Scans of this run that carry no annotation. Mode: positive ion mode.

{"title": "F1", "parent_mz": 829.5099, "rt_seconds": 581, "peaks": [[829.505,100],[827.008,3],[825.941,1],[774.059,1],[733.562,1],[685.212,1],[647.460,2],[628.498,2],[611.457,2],[610.456,3],[596.889,1],[560.752,1],[552.287,2],[551.282,2],[520.294,3],[519.292,6],[508.405,2],[506.960,1],[457.217,2],[449.232,2],[372.146,1],[368.191,2],[336.276,2],[335.256,5],[333.200,2],[320.286,1],[278.221,1],[258.192,2],[243.091,2],[238.080,2],[229.075,2],[203.064,2],[185.043,2],[175.113,1],[166.095,1],[144.067,2]]}

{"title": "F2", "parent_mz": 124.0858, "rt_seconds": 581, "peaks": [[124.085,100],[97.037,3],[84.960,4]]}

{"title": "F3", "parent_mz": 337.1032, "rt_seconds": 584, "peaks": [[337.106,100],[335.310,5],[335.256,12],[335.219,13],[335.135,6],[335.007,5],[331.076,9],[323.390,6],[320.883,5],[313.200,5],[308.902,13],[299.232,6],[293.141,8],[276.115,8],[266.089,7],[261.226,7],[259.106,6],[243.888,6],[197.086,10],[184.890,7],[119.082,4],[80.949,8]]}

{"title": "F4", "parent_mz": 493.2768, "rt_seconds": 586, "peaks": [[493.276,100],[491.219,18],[490.220,15],[467.789,12],[464.062,12],[453.104,12],[444.753,15],[444.442,9],[444.242,17],[443.734,9],[426.847,11],[410.243,13],[407.776,10],[389.244,10],[368.190,14],[367.176,28],[365.159,47],[349.167,39],[316.113,24],[313.262,17],[309.917,10],[309.104,12],[305.092,11],[298.114,15],[287.116,13],[285.104,10],[284.860,10],[269.103,13],[251.100,34],[159.064,9],[157.107,9],[136.936,10],[128.953,10],[115.035,10],[97.028,18],[83.082,12]]}

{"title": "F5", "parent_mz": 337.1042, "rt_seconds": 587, "peaks": [[337.102,100],[335.228,16],[332.906,10],[325.097,8],[317.239,10],[312.196,10],[308.912,15],[294.009,12],[292.036,14],[233.067,9],[230.927,10],[207.017,12],[147.117,13],[135.932,9],[121.102,11],[101.000,11]]}

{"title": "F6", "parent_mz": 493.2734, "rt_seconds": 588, "peaks": [[493.271,100],[475.322,8],[460.674,8],[452.225,9],[447.348,8],[446.796,8],[445.654,12],[445.236,17],[444.746,8],[444.237,35],[437.018,8],[390.859,8],[371.207,8],[367.178,8],[365.655,29],[365.135,14],[358.057,10],[316.120,9],[313.274,13],[313.160,9],[308.901,9],[303.113,11],[297.098,10],[294.106,9],[293.057,9],[287.120,35],[285.101,21],[273.097,16],[269.110,19],[245.103,8],[243.088,17],[239.237,10],[228.034,9],[223.156,8],[217.072,12],[83.084,9]]}

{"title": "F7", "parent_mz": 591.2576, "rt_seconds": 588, "peaks": [[591.259,100],[589.245,4],[583.616,1],[538.053,1],[533.253,2],[532.247,6],[531.241,7],[521.606,1],[518.238,1],[514.350,1],[504.243,1],[503.267,1],[503.234,1],[502.236,1],[501.241,2],[493.813,1],[488.257,3],[487.247,10],[485.242,1],[474.222,2],[473.229,2],[461.376,1],[460.207,2],[459.219,2],[445.233,2],[445.217,2],[444.230,2],[429.202,1],[423.236,3],[391.091,1],[385.209,1],[380.142,1],[349.261,1],[313.225,1],[297.013,1],[180.084,1]]}

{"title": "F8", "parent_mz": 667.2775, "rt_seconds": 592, "peaks": [[667.272,100],[665.270,12],[649.277,29],[646.184,15],[640.714,12],[631.734,10],[631.227,17],[631.162,16],[621.310,11],[620.734,10],[603.238,13],[593.458,12],[581.272,12],[580.277,11],[573.257,10],[571.764,9],[563.274,31],[551.244,10],[534.235,10],[517.219,13],[512.992,11],[508.409,10],[507.412,13],[478.226,10],[452.999,9],[447.224,20],[422.466,16],[419.195,10],[414.216,10],[403.209,9],[396.176,9],[350.168,10],[313.273,29],[311.053,9],[229.002,15],[117.957,9]]}

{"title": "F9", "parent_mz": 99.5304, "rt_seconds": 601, "peaks": [[97.008,100],[96.011,67],[88.020,88],[88.007,75],[87.000,50]]}

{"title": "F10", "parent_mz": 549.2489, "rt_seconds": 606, "peaks": [[549.251,100],[547.511,10],[546.482,8],[546.382,4],[544.152,7],[536.980,8],[535.430,5],[522.267,6],[521.232,8],[503.244,14],[476.215,24],[475.218,6],[473.021,5],[461.206,8],[460.224,5],[460.166,6],[447.184,13],[443.947,4],[443.227,6],[437.174,5],[433.202,8],[432.221,8],[423.696,5],[422.742,4],[422.228,5],[421.240,4],[410.383,6],[406.215,6],[405.203,5],[392.202,4],[391.220,4],[359.920,4],[342.172,4],[231.250,5],[120.086,4],[93.068,4]]}

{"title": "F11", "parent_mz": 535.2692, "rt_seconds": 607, "peaks": [[535.269,100],[519.164,2],[513.016,2],[511.171,2],[510.817,2],[509.288,2],[508.277,2],[507.278,13],[506.827,2],[506.233,6],[467.012,3],[461.239,3],[448.219,7],[447.217,11],[436.259,4],[435.247,3],[434.242,4],[433.234,3],[433.206,4],[422.236,3],[420.226,4],[419.221,2],[418.827,2],[405.206,4],[390.289,2],[379.080,2],[365.155,2],[363.087,2],[333.868,2],[318.693,2],[304.374,2],[302.099,2],[285.134,2],[222.117,2],[213.864,2],[211.098,2]]}

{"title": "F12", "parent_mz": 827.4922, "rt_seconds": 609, "peaks": [[827.494,100],[824.490,2],[813.730,1],[792.040,2],[785.821,2],[769.462,1],[759.294,2],[698.497,1],[647.806,1],[627.458,2],[626.453,7],[623.444,1],[549.249,2],[521.315,3],[520.292,3],[519.297,10],[519.215,2],[485.281,1],[485.231,1],[437.995,1],[419.241,2],[381.184,2],[366.239,3],[365.236,2],[336.259,2],[335.254,3],[331.192,3],[315.108,1],[292.195,2],[291.191,4],[182.993,1],[159.068,1],[151.109,2],[147.113,1],[147.077,1],[111.097,2]]}

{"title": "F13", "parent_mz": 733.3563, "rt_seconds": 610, "peaks": [[733.356,11],[731.355,2],[729.483,2],[669.033,3],[638.297,7],[637.294,33],[636.292,100],[635.283,4],[634.109,3],[628.677,3],[621.271,6],[577.283,5],[576.280,2],[575.255,3],[562.312,2],[548.306,2],[546.776,2],[537.245,2],[536.229,7],[535.236,18],[533.257,4],[507.240,3],[503.201,3],[476.220,5],[475.213,17],[459.189,2],[449.197,2],[448.221,3],[447.222,5],[433.204,2],[432.193,3],[421.680,2],[419.212,2],[237.140,2],[226.155,2],[225.137,5]]}

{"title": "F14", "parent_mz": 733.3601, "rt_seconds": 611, "peaks": [[733.357,8],[669.846,2],[639.314,4],[638.296,7],[637.295,35],[636.291,100],[636.208,3],[635.282,4],[607.310,2],[605.258,2],[604.267,2],[578.591,2],[577.274,3],[576.282,6],[562.254,3],[551.505,3],[537.239,5],[536.239,12],[535.235,16],[535.178,3],[491.382,2],[485.576,2],[477.218,5],[476.219,9],[475.208,16],[474.195,2],[460.180,2],[448.840,2],[447.218,5],[433.204,2],[313.996,2],[291.043,2],[287.265,2],[231.095,2],[229.053,2],[97.100,2]]}

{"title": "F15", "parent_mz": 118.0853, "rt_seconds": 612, "peaks": [[118.084,100],[104.958,10],[96.940,8],[88.001,9],[76.035,7]]}

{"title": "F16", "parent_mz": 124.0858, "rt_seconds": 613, "peaks": [[124.085,100],[84.954,5]]}

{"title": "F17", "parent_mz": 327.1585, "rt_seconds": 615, "peaks": [[301.851,13],[297.121,9],[286.306,25],[285.302,26],[285.114,18],[284.296,100],[282.020,11],[279.226,8],[272.097,13],[271.096,43],[269.120,15],[261.893,15],[260.055,11],[257.222,12],[255.054,8],[251.915,8],[246.909,10],[241.054,15],[239.069,25],[229.797,15],[229.048,11],[227.071,16],[226.052,13],[221.082,9],[212.087,8],[205.042,11],[203.068,9],[203.037,12],[182.037,14],[173.013,13],[171.078,8],[170.071,12],[156.086,11],[156.023,12],[155.082,16],[137.130,9]]}

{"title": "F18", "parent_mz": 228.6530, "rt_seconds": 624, "peaks": [[226.150,27],[215.053,17],[214.062,31],[213.053,20],[208.141,24],[199.203,21],[189.052,17],[187.124,14],[187.078,79],[187.039,67],[186.987,34],[185.060,66],[181.976,20],[181.051,23],[175.141,28],[175.039,100],[165.069,20],[159.045,92],[158.064,21],[157.053,29],[154.074,27],[145.063,20],[141.982,30],[131.048,40],[131.011,33],[128.949,21],[122.103,20],[119.967,27],[119.946,24]]}

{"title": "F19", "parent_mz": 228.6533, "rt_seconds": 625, "peaks": [[222.147,21],[217.143,35],[214.061,75],[213.050,35],[212.168,40],[208.047,21],[201.092,14],[201.049,18],[199.037,46],[194.049,31],[189.051,16],[188.042,22],[187.074,11],[187.041,76],[186.005,18],[179.033,26],[176.037,18],[175.039,100],[173.059,23],[159.045,21],[147.035,25],[142.077,21],[140.966,20],[131.046,30],[129.066,31],[119.962,17],[97.101,26]]}

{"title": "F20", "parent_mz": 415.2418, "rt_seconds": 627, "peaks": [[407.734,4],[407.239,10],[406.739,40],[406.665,5],[406.238,100],[406.176,4],[374.205,5],[373.203,5],[364.210,4],[353.203,4],[351.181,7],[344.303,4],[336.185,6],[335.187,28],[334.173,6],[333.176,13],[317.178,19],[285.134,4],[277.214,4],[276.140,7],[263.103,4],[259.203,11],[247.105,5],[218.078,4],[217.039,4],[213.124,4],[177.088,4],[177.009,7],[158.999,4],[151.074,11],[149.134,5],[133.101,7],[131.085,4],[116.057,3],[107.087,4],[93.070,9]]}

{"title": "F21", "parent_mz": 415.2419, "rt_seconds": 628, "peaks": [[415.237,12],[408.237,4],[407.243,10],[407.156,3],[406.740,48],[406.238,100],[385.717,4],[373.212,5],[353.202,3],[352.182,3],[351.175,6],[336.198,9],[335.187,18],[334.177,5],[333.173,14],[318.183,4],[317.179,16],[315.164,4],[293.053,4],[277.217,3],[276.141,3],[262.224,3],[259.207,11],[259.164,3],[231.216,3],[219.014,3],[165.021,3],[161.011,3],[151.075,7],[149.013,3],[147.114,6],[131.085,3],[121.102,3],[105.071,2],[95.084,4],[79.054,4]]}

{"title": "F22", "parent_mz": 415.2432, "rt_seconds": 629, "peaks": [[415.239,8],[407.241,9],[406.737,60],[406.240,100],[406.195,4],[373.213,15],[372.701,5],[351.178,9],[336.192,13],[335.188,35],[334.177,14],[333.256,3],[333.175,14],[318.184,6],[317.178,20],[310.942,3],[277.218,5],[276.133,4],[259.206,11],[245.069,3],[213.110,4],[163.151,3],[160.002,3],[151.110,6],[151.072,3],[146.974,3],[144.983,5],[135.114,3],[133.102,9],[121.100,4],[119.091,5],[112.989,3],[109.100,3],[105.070,4],[95.084,4],[85.025,5]]}

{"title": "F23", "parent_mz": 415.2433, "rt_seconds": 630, "peaks": [[415.243,3],[408.231,4],[406.742,24],[406.237,100],[385.222,3],[373.213,9],[371.843,4],[366.838,4],[351.183,5],[336.193,4],[335.190,29],[333.173,8],[325.215,4],[318.174,3],[317.179,8],[315.169,8],[311.074,4],[309.143,5],[277.221,4],[263.096,3],[261.124,3],[259.203,8],[219.014,3],[190.973,4],[177.007,7],[175.934,3],[161.128,5],[151.077,3],[147.115,6],[140.988,3],[124.078,3],[122.105,3],[119.081,3],[93.069,10],[85.030,3],[82.945,3]]}

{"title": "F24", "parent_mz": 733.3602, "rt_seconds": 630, "peaks": [[639.299,1],[638.301,4],[637.300,34],[636.295,100],[636.104,2],[635.279,6],[621.261,2],[605.292,1],[604.273,3],[577.271,3],[576.260,3],[575.265,2],[549.245,5],[538.239,2],[536.244,8],[535.236,17],[521.285,2],[504.255,2],[493.235,2],[477.219,3],[476.221,6],[475.217,7],[474.213,2],[463.254,2],[463.193,2],[459.226,2],[455.185,2],[448.225,2],[447.260,2],[447.217,4],[419.187,1],[368.102,1],[263.083,2],[251.089,2],[239.095,1],[237.138,2]]}

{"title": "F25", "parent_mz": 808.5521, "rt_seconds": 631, "peaks": [[787.511,24],[774.537,11],[755.506,13],[643.456,20],[626.452,35],[625.451,59],[612.477,52],[611.465,100],[545.357,12],[535.286,21],[531.372,17],[527.288,21],[479.299,14],[366.213,11],[365.239,12],[337.266,13],[336.263,41],[335.257,55],[333.242,12],[305.068,11],[291.193,17],[273.188,29],[261.245,12],[259.206,34],[257.186,11],[253.147,27],[251.135,14],[243.084,17],[241.188,19],[203.152,13],[173.136,19],[167.117,17],[151.108,20],[147.119,15],[137.098,17],[81.069,11]]}

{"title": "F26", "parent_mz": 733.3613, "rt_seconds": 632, "peaks": [[733.363,2],[731.442,4],[731.403,2],[652.267,2],[639.313,2],[638.296,11],[637.298,48],[636.297,100],[636.131,2],[635.995,2],[635.284,7],[604.267,2],[578.277,2],[577.285,5],[576.274,7],[562.250,2],[555.369,2],[549.284,6],[547.240,2],[536.239,4],[535.238,11],[529.256,2],[521.309,2],[520.204,2],[503.207,2],[476.218,8],[475.208,12],[474.200,2],[459.196,2],[458.182,2],[446.172,3],[434.222,2],[389.176,2],[292.171,2],[289.342,2],[211.131,2]]}

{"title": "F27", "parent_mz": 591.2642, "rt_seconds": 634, "peaks": [[591.262,100],[589.527,3],[589.261,4],[581.288,3],[563.257,6],[560.684,4],[560.242,4],[552.246,3],[544.905,3],[541.228,3],[533.252,7],[532.239,4],[532.190,3],[531.241,7],[518.223,3],[517.228,9],[516.201,3],[515.240,7],[505.231,5],[490.236,3],[487.207,5],[486.200,5],[475.220,5],[475.153,3],[473.449,3],[473.247,3],[464.811,3],[459.216,7],[458.249,6],[447.239,4],[436.226,3],[431.229,4],[411.201,3],[337.108,4],[184.892,5],[85.067,3]]}

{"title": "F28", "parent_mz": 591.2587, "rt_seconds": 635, "peaks": [[591.259,100],[577.288,6],[567.299,6],[559.222,9],[551.539,5],[547.225,6],[536.867,5],[534.261,6],[533.248,9],[531.241,8],[517.180,6],[515.253,6],[513.296,5],[513.232,5],[503.823,5],[503.264,5],[499.205,5],[496.280,5],[492.664,5],[486.108,5],[477.259,9],[475.214,6],[474.250,6],[462.206,6],[459.246,7],[459.217,10],[445.249,5],[434.245,6],[430.183,5],[429.202,7],[420.254,8],[420.192,8],[310.829,5],[226.937,9],[213.063,6],[189.004,5]]}

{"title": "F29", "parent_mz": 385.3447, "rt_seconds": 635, "peaks": [[385.345,100],[383.199,9],[382.843,16],[379.072,5],[378.764,7],[371.831,8],[365.338,7],[362.049,8],[361.861,11],[356.769,8],[351.288,15],[347.875,8],[344.386,11],[344.041,8],[335.858,8],[303.802,7],[272.101,7],[266.063,5],[240.081,17],[226.218,9],[205.195,11],[205.180,13],[181.105,11],[165.125,9],[159.023,11],[148.122,7],[145.096,11],[133.098,10],[111.077,10],[107.963,7],[84.081,8]]}

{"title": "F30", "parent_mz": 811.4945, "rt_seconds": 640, "peaks": [[811.497,100],[809.526,11],[809.029,4],[808.528,17],[808.459,9],[807.521,33],[762.874,4],[717.200,4],[695.958,3],[688.691,4],[630.464,4],[629.477,6],[628.463,4],[627.470,3],[610.448,6],[606.809,3],[592.194,4],[589.741,3],[578.076,3],[548.400,3],[534.291,7],[526.179,4],[519.291,5],[442.843,4],[436.265,3],[418.274,3],[389.049,4],[385.185,3],[365.270,4],[337.266,4],[328.295,5],[316.198,4],[315.195,7],[315.103,4],[275.192,3],[252.094,4]]}

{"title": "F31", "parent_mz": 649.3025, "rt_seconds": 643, "peaks": [[649.303,100],[647.384,3],[625.518,2],[622.324,2],[621.314,3],[604.267,4],[594.590,2],[587.773,2],[577.284,7],[576.420,2],[576.267,9],[575.262,20],[575.160,2],[549.288,5],[548.290,5],[547.248,6],[541.696,2],[532.798,3],[521.439,3],[521.257,4],[519.235,2],[503.545,2],[501.254,2],[501.221,2],[491.234,3],[487.215,2],[476.210,4],[475.217,5],[474.207,2],[462.204,2],[448.223,6],[447.220,3],[445.209,3],[421.306,2],[418.336,2],[296.207,2]]}

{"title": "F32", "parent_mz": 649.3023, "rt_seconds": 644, "peaks": [[649.301,100],[647.397,2],[621.313,2],[621.275,1],[578.287,3],[576.269,6],[575.265,12],[574.129,2],[550.279,2],[549.278,3],[548.243,2],[547.279,2],[547.230,2],[522.426,2],[521.439,1],[505.221,2],[490.483,2],[486.736,1],[476.249,2],[475.213,3],[474.210,3],[460.185,2],[447.211,4],[446.201,1],[445.198,2],[434.214,1],[432.191,1],[419.217,2],[418.207,1],[417.206,2],[405.218,1],[396.720,1],[295.144,1],[283.032,1],[196.070,1],[153.086,1]]}

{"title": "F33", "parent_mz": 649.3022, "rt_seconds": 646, "peaks": [[649.303,100],[647.417,4],[625.358,3],[609.942,3],[605.940,4],[604.265,4],[594.014,3],[579.263,3],[578.316,4],[576.264,4],[575.266,14],[547.270,6],[547.224,5],[521.191,3],[501.230,3],[488.228,3],[487.208,5],[476.211,3],[475.204,6],[460.173,3],[459.823,6],[455.760,3],[447.213,9],[447.128,4],[445.199,3],[420.201,3],[406.196,3],[381.843,4],[339.856,4],[337.085,3],[311.212,3],[304.221,3],[274.183,3],[261.103,4],[217.100,4],[123.116,3]]}

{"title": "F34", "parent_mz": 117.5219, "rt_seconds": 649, "peaks": [[76.926,100]]}

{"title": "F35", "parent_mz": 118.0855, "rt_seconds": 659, "peaks": [[118.085,100],[113.952,4]]}

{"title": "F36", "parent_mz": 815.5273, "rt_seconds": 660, "peaks": [[815.524,45],[813.513,100],[812.633,2],[772.505,2],[746.300,2],[740.730,2],[675.493,2],[615.489,2],[614.461,2],[613.477,2],[612.576,2],[589.473,2],[537.286,3],[536.284,5],[535.282,3],[522.800,2],[522.309,2],[520.302,2],[519.296,4],[456.267,2],[430.760,2],[397.196,2],[337.268,2],[335.260,2],[334.237,2],[317.211,2],[309.130,2],[295.113,3],[284.817,2],[273.181,2],[259.205,2],[201.032,2],[173.131,2],[116.057,2],[109.029,2],[107.086,2]]}

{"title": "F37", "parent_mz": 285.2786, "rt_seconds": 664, "peaks": [[285.282,100],[283.297,13],[268.305,9],[261.886,16],[253.904,9],[251.911,19],[246.896,8],[238.878,18],[228.891,10],[220.902,10],[214.055,14],[198.180,5],[159.140,13],[149.131,11],[135.118,15],[123.126,15],[115.962,8],[115.074,5],[85.103,11]]}

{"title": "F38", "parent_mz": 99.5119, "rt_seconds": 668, "peaks": [[97.009,100],[89.002,17],[88.025,19],[88.002,26]]}

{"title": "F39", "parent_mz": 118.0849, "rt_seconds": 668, "peaks": [[118.084,100],[96.991,6],[94.944,13],[92.947,6]]}

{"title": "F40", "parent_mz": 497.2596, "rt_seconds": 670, "peaks": [[490.806,12],[416.236,12],[369.145,12],[368.133,11],[339.010,11],[337.148,42],[336.167,13],[335.256,35],[335.150,100],[333.187,11],[333.127,13],[332.153,45],[281.082,12],[279.089,14],[261.223,17],[257.122,20],[243.061,12],[243.014,11],[241.045,11],[235.075,13],[227.045,21],[226.043,12],[225.043,35],[203.024,17],[195.032,14],[191.001,10],[189.006,35],[185.975,12],[174.987,40],[164.996,15],[145.051,19],[135.118,13],[135.083,11],[123.119,13],[91.035,10],[85.028,19]]}

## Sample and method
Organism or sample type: Citrus sinensis
MS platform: maXis 4G
Preparation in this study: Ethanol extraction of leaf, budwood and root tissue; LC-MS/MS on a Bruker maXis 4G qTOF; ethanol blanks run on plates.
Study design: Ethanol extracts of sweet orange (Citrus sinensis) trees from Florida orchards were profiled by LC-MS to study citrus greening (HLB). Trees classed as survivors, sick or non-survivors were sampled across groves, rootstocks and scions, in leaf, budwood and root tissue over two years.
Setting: orchard grove
Extract: ethanol
Material: Leaf
Strain: Valencia scion
Genotype: rootstock Swingle
Disease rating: 3.5
Data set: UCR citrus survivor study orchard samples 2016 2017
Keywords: citrus, HLB, greening, leaf, orange, orchard
